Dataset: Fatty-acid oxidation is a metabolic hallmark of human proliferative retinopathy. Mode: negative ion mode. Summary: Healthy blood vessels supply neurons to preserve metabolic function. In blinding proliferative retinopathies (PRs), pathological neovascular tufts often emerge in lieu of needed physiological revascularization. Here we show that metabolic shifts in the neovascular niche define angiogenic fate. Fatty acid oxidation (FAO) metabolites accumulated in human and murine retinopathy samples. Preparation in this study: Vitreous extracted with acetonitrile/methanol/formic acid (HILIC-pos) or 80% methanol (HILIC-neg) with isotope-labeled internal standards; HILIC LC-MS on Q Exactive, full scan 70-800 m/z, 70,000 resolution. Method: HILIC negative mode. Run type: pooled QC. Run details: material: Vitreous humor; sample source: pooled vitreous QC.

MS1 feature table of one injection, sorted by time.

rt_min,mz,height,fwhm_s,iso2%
12.49,212.086,1.5e5,14,-
12.53,212.086,1.6e5,18,-
12.53,89.024,9.3e5,6,-
12.53,172.952,3.6e5,3,-
12.53,136.991,3.4e5,4,-
12.54,76.970,1.5e6,5,-
12.54,412.825,2.1e5,89,-
12.54,89.025,8.2e5,2,-
12.54,372.866,5.0e5,170,-
12.57,172.968,1.6e5,4,-
12.60,222.702,1.6e5,4,-
12.63,89.024,9.6e5,2,-
12.63,76.970,1.5e6,4,-
12.64,172.950,3.6e5,8,-
12.66,95.980,4.4e5,11,-
12.67,120.022,2.7e5,7,-
12.68,89.024,1.0e6,3,-
12.68,172.950,3.9e5,6,-
12.68,212.065,1.5e5,23,-
12.69,76.970,1.4e6,1,-
12.70,273.053,1.8e5,17,-
12.70,356.551,1.4e5,14,-
12.70,76.970,1.4e6,3,-
12.71,142.017,5.2e5,2,-
12.74,250.361,1.4e5,5,-
12.75,172.951,3.5e5,9,-
12.75,120.523,4.9e5,2,-
12.78,212.084,1.4e5,7,-
12.80,76.970,1.2e6,2,-
12.80,172.951,3.3e5,7,-
12.82,142.518,1.4e6,3,-
12.83,243.702,1.5e5,4,-
12.84,76.970,1.4e6,4,-
12.84,132.996,1.5e5,68,-
12.86,89.024,8.0e5,1,-
12.87,121.025,1.7e5,4,-
12.87,89.024,9.8e5,1,-
12.87,172.951,3.5e5,3,-
12.87,120.017,1.5e5,5,-
12.87,120.025,1.5e5,8,-
